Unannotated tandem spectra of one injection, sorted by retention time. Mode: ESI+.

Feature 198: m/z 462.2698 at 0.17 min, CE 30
Ion m/z & I(rel) \\
88.112 & 100 \\
97.065 & 41 \\
99.044 & 39 \\
102.128 & 56 \\
123.081 & 47 \\
345.906 & 27 \\

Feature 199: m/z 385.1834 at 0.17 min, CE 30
Ion m/z & I(rel) \\
88.112 & 77 \\
97.065 & 100 \\
123.042 & 81 \\

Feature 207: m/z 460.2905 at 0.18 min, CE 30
Ion m/z & I(rel) \\
72.875 & 44 \\
88.112 & 100 \\
102.127 & 54 \\
119.087 & 42 \\
123.080 & 42 \\
452.322 & 47 \\

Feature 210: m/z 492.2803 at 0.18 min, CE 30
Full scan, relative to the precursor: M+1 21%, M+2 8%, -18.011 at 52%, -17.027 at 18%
Ion m/z & I(rel) \\
88.112 & 100 \\
97.065 & 76 \\
111.679 & 68 \\
117.518 & 69 \\
120.007 & 64 \\
306.626 & 67 \\

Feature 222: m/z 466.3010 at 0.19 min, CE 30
Ion m/z & I(rel) \\
52.044 & 77 \\
53.626 & 88 \\
88.112 & 100 \\
97.065 & 90 \\
121.339 & 87 \\
267.553 & 74 \\

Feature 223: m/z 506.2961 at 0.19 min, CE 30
Ion m/z & I(rel) \\
78.982 & 36 \\
88.112 & 100 \\
97.065 & 45 \\
99.044 & 49 \\

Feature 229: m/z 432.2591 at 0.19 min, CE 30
Ion m/z & I(rel) \\
74.096 & 27 \\
88.112 & 100 \\
95.086 & 23 \\
97.065 & 25 \\

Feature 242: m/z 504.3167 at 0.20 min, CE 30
Ion m/z & I(rel) \\
88.112 & 100 \\
111.080 & 60 \\
113.059 & 41 \\
126.853 & 37 \\
166.037 & 50 \\
249.819 & 49 \\
440.912 & 46 \\

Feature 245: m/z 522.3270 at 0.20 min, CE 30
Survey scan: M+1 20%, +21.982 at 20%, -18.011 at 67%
Ion m/z & I(rel) \\
74.194 & 87 \\
75.438 & 82 \\
88.112 & 79 \\
93.727 & 78 \\
99.044 & 89 \\
109.415 & 100 \\
120.487 & 84 \\
193.400 & 85 \\

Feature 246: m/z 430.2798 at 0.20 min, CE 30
Ion m/z & I(rel) \\
83.794 & 24 \\
88.112 & 100 \\

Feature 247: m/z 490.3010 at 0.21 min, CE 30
Ion m/z & I(rel) \\
64.790 & 30 \\
65.398 & 31 \\
84.320 & 32 \\
88.112 & 100 \\
88.530 & 26 \\
93.654 & 31 \\
98.026 & 30 \\
125.382 & 27 \\
410.964 & 27 \\

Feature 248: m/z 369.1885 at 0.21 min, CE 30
Ion m/z & I(rel) \\
121.101 & 46 \\
123.081 & 64 \\
209.078 & 100 \\
225.181 & 45 \\
369.191 & 44 \\

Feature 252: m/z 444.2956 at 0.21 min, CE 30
Ion m/z & I(rel) \\
74.104 & 48 \\
88.112 & 100 \\
118.942 & 47 \\
125.872 & 47 \\
137.096 & 52 \\
166.011 & 43 \\

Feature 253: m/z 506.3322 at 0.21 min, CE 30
Ion m/z & I(rel) \\
71.921 & 48 \\
73.931 & 41 \\
88.112 & 100 \\
97.065 & 61 \\
99.044 & 48 \\
123.080 & 49 \\
252.823 & 40 \\

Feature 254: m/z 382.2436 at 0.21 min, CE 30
Ion m/z & I(rel) \\
63.525 & 86 \\
65.263 & 80 \\
84.625 & 83 \\
85.004 & 82 \\
96.456 & 100 \\
115.790 & 83 \\
150.664 & 92 \\
179.943 & 83 \\

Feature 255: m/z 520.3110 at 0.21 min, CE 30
Ion m/z & I(rel) \\
58.516 & 50 \\
75.726 & 55 \\
83.276 & 61 \\
88.112 & 100 \\
173.721 & 55 \\
472.262 & 52 \\

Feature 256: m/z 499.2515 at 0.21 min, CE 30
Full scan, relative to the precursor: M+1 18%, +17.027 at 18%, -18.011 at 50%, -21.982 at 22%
Ion m/z & I(rel) \\
123.041 & 100 \\
207.816 & 71 \\
294.255 & 86 \\
303.105 & 76 \\
416.976 & 84 \\

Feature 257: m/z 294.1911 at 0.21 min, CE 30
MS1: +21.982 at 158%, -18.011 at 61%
Ion m/z & I(rel) \\
56.049 & 81 \\
61.200 & 87 \\
75.637 & 95 \\
82.858 & 95 \\
82.930 & 95 \\
92.537 & 93 \\
154.348 & 100 \\
221.118 & 93 \\
284.588 & 100 \\

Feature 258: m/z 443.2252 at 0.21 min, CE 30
Ion m/z & I(rel) \\
53.919 & 91 \\
67.000 & 100 \\
165.146 & 88 \\
176.832 & 93 \\

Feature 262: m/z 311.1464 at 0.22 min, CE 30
Ion m/z & I(rel) \\
81.070 & 53 \\
148.908 & 45 \\
154.831 & 46 \\
247.281 & 46 \\
255.756 & 50 \\
311.148 & 100 \\

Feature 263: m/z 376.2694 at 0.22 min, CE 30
Ion m/z & I(rel) \\
63.968 & 27 \\
88.112 & 100 \\
97.065 & 52 \\
99.044 & 52 \\
113.060 & 38 \\
125.095 & 29 \\
281.067 & 28 \\

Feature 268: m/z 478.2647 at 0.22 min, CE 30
Ion m/z & I(rel) \\
99.044 & 100 \\
123.081 & 83 \\
157.497 & 68 \\
184.879 & 65 \\

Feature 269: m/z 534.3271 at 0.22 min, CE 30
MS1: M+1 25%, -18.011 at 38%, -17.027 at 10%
Ion m/z & I(rel) \\
59.060 & 96 \\
80.038 & 89 \\
113.060 & 100 \\
310.970 & 90 \\
434.469 & 95 \\
519.575 & 89 \\

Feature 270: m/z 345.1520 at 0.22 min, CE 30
Ion m/z & I(rel) \\
97.065 & 89 \\
129.067 & 92 \\
274.109 & 92 \\
324.066 & 100 \\
329.950 & 91 \\

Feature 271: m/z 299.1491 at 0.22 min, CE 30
Ion m/z & I(rel) \\
182.152 & 75 \\
239.779 & 75 \\
272.896 & 72 \\
299.146 & 100 \\

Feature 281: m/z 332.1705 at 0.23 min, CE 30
Ion m/z & I(rel) \\
51.962 & 56 \\
88.112 & 79 \\
144.032 & 54 \\
169.085 & 100 \\

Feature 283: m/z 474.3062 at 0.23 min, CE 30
Ion m/z & I(rel) \\
88.112 & 100 \\
97.885 & 29 \\
121.088 & 30 \\
201.241 & 34 \\
282.802 & 35 \\
336.089 & 31 \\
400.689 & 30 \\

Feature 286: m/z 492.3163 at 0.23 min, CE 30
Ion m/z & I(rel) \\
97.064 & 100 \\
123.081 & 67 \\
246.721 & 54 \\
363.170 & 59 \\
413.216 & 64 \\

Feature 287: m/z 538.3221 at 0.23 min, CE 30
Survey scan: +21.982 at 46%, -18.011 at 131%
Ion m/z & I(rel) \\
85.793 & 85 \\
98.816 & 71 \\
372.241 & 80 \\
419.855 & 92 \\
478.864 & 100 \\

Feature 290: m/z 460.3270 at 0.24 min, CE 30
Ion m/z & I(rel) \\
59.060 & 46 \\
59.925 & 38 \\
78.874 & 43 \\
85.083 & 36 \\
88.112 & 100 \\
102.129 & 36 \\
137.091 & 41 \\
326.230 & 40 \\
398.419 & 40 \\

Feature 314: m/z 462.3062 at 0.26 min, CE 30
Ion m/z & I(rel) \\
88.112 & 100 \\
97.064 & 39 \\
102.127 & 56 \\

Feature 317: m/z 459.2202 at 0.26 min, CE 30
Ion m/z & I(rel) \\
51.494 & 55 \\
59.060 & 100 \\
66.030 & 45 \\
203.424 & 52 \\
367.847 & 56 \\

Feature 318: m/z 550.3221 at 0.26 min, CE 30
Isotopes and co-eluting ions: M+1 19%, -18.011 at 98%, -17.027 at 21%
Ion m/z & I(rel) \\
88.112 & 100 \\
117.102 & 94 \\
257.042 & 89 \\
336.905 & 85 \\

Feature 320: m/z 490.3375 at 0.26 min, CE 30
Ion m/z & I(rel) \\
52.212 & 28 \\
52.215 & 33 \\
57.220 & 31 \\
88.112 & 100 \\
115.074 & 27 \\
183.376 & 28 \\
224.532 & 31 \\

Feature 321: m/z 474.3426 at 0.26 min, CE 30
Ion m/z & I(rel) \\
59.060 & 38 \\
88.112 & 100 \\
99.887 & 33 \\
332.821 & 38 \\

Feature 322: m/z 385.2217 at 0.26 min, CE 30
Ion m/z & I(rel) \\
51.900 & 49 \\
51.908 & 50 \\
61.061 & 52 \\
88.112 & 100 \\
97.064 & 66 \\
109.065 & 71 \\
123.042 & 83 \\
123.080 & 65 \\
137.058 & 61 \\
176.037 & 59 \\
196.948 & 49 \\

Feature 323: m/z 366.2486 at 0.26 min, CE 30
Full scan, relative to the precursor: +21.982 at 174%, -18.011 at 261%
Ion m/z & I(rel) \\
57.527 & 88 \\
91.527 & 80 \\
133.806 & 79 \\
138.985 & 89 \\
173.731 & 90 \\
177.664 & 81 \\
239.503 & 100 \\
339.779 & 79 \\

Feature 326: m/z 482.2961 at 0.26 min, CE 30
Ion m/z & I(rel) \\
55.967 & 60 \\
69.059 & 71 \\
89.060 & 100 \\
97.065 & 95 \\
133.086 & 75 \\
219.833 & 64 \\
270.309 & 73 \\
431.261 & 75 \\

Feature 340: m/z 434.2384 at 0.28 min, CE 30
Ion m/z & I(rel) \\
74.096 & 47 \\
88.112 & 100 \\
99.045 & 34 \\
108.008 & 33 \\
349.714 & 30 \\

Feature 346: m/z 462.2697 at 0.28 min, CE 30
Ion m/z & I(rel) \\
50.066 & 36 \\
67.922 & 31 \\
73.059 & 35 \\
88.112 & 100 \\
97.064 & 49 \\
99.044 & 50 \\
102.128 & 57 \\
119.086 & 31 \\
327.795 & 40 \\

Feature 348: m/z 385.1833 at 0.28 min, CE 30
Ion m/z & I(rel) \\
88.112 & 62 \\
97.064 & 48 \\
109.064 & 100 \\
121.063 & 41 \\
123.042 & 49 \\
123.081 & 63 \\
210.819 & 41 \\
255.124 & 51 \\
374.364 & 46 \\

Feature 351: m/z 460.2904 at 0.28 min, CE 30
Ion m/z & I(rel) \\
88.112 & 100 \\
102.127 & 85 \\
123.042 & 76 \\
429.447 & 64 \\

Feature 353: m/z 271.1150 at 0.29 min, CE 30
Ion m/z & I(rel) \\
81.707 & 92 \\
95.047 & 87 \\
113.230 & 80 \\
130.354 & 100 \\
235.084 & 90 \\

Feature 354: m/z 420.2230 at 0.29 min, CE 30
Ion m/z & I(rel) \\
59.060 & 60 \\
60.887 & 74 \\
60.963 & 56 \\
97.064 & 78 \\
99.044 & 100 \\
101.060 & 74 \\
119.965 & 58 \\
123.081 & 85 \\
162.800 & 62 \\
194.045 & 61 \\

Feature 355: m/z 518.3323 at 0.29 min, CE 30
Ion m/z & I(rel) \\
72.303 & 85 \\
255.120 & 100 \\
331.273 & 75 \\

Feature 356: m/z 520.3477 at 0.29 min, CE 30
Ion m/z & I(rel) \\
59.041 & 65 \\
71.019 & 63 \\
81.921 & 64 \\
88.111 & 100 \\
169.018 & 70 \\
350.386 & 74 \\
375.768 & 61 \\

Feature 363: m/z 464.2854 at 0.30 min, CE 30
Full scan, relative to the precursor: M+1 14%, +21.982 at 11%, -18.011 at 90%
Ion m/z & I(rel) \\
53.361 & 100 \\
104.833 & 88 \\

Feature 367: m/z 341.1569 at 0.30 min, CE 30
Ion m/z & I(rel) \\
119.012 & 31 \\
123.042 & 38 \\
123.080 & 53 \\
145.860 & 29 \\
147.921 & 34 \\
194.240 & 31 \\
209.079 & 63 \\
261.019 & 32 \\
341.157 & 100 \\

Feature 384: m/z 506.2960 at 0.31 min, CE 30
Ion m/z & I(rel) \\
88.112 & 100 \\
97.065 & 53 \\
115.075 & 47 \\
188.167 & 38 \\

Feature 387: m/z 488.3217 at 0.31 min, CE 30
Ion m/z & I(rel) \\
79.692 & 27 \\
88.112 & 100 \\
106.903 & 27 \\
151.868 & 30 \\

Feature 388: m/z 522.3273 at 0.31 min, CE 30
Ion m/z & I(rel) \\
62.535 & 68 \\
63.119 & 77 \\
88.112 & 100 \\
125.652 & 79 \\
132.180 & 75 \\
150.157 & 72 \\
508.566 & 69 \\

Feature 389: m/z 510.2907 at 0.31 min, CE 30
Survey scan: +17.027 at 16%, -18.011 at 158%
Ion m/z & I(rel) \\
88.112 & 97 \\
183.846 & 100 \\
191.959 & 94 \\
284.902 & 90 \\
411.315 & 85 \\

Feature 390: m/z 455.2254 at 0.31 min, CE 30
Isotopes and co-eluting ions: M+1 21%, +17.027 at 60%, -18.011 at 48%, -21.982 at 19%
Ion m/z & I(rel) \\
51.849 & 71 \\
60.989 & 70 \\
69.869 & 89 \\
209.079 & 100 \\
371.708 & 73 \\

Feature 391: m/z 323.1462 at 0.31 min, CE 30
Ion m/z & I(rel) \\
67.057 & 49 \\
97.852 & 52 \\
124.122 & 56 \\
323.148 & 100 \\

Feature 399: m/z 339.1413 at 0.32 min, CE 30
Ion m/z & I(rel) \\
54.077 & 77 \\
106.073 & 85 \\
121.101 & 94 \\
226.018 & 84 \\
236.127 & 98 \\
291.318 & 84 \\
339.138 & 100 \\

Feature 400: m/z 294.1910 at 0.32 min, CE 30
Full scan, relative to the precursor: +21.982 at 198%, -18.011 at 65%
Ion m/z & I(rel) \\
55.216 & 88 \\
58.014 & 93 \\
60.372 & 93 \\
97.808 & 85 \\
105.309 & 100 \\
109.101 & 97 \\
147.091 & 96 \\
147.659 & 84 \\
213.718 & 93 \\

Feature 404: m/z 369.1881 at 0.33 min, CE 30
Ion m/z & I(rel) \\
82.221 & 61 \\
96.221 & 58 \\
96.517 & 59 \\
114.784 & 67 \\
191.322 & 58 \\
209.079 & 100 \\
217.507 & 58 \\
351.728 & 72 \\

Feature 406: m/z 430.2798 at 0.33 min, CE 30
Ion m/z & I(rel) \\
59.060 & 44 \\
88.112 & 100 \\
102.127 & 40 \\
138.111 & 36 \\
238.091 & 36 \\
301.340 & 36 \\

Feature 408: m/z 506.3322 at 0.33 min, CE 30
Ion m/z & I(rel) \\
88.112 & 100 \\
97.064 & 31 \\
113.060 & 48 \\
171.820 & 26 \\
494.768 & 27 \\

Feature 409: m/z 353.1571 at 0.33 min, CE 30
Ion m/z & I(rel) \\
85.610 & 44 \\
162.656 & 44 \\
217.334 & 43 \\
222.376 & 54 \\
263.509 & 50 \\
353.157 & 100 \\

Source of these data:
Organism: Caenorhabditis elegans
Mass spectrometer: Thermo Orbitrap ID-X Tribrid
This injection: material: whole worms (day 1 adults); genotype: wild type; method: positive mode lipidomics, C18; time: day 1 adult; medium: NGM plates with OP50, 51 mM NaCl; chromatography: Reversed phase; Thermo Accucore Vanquish C18+ UHPLC (100 x 2.1mm, 1.5um)
Project: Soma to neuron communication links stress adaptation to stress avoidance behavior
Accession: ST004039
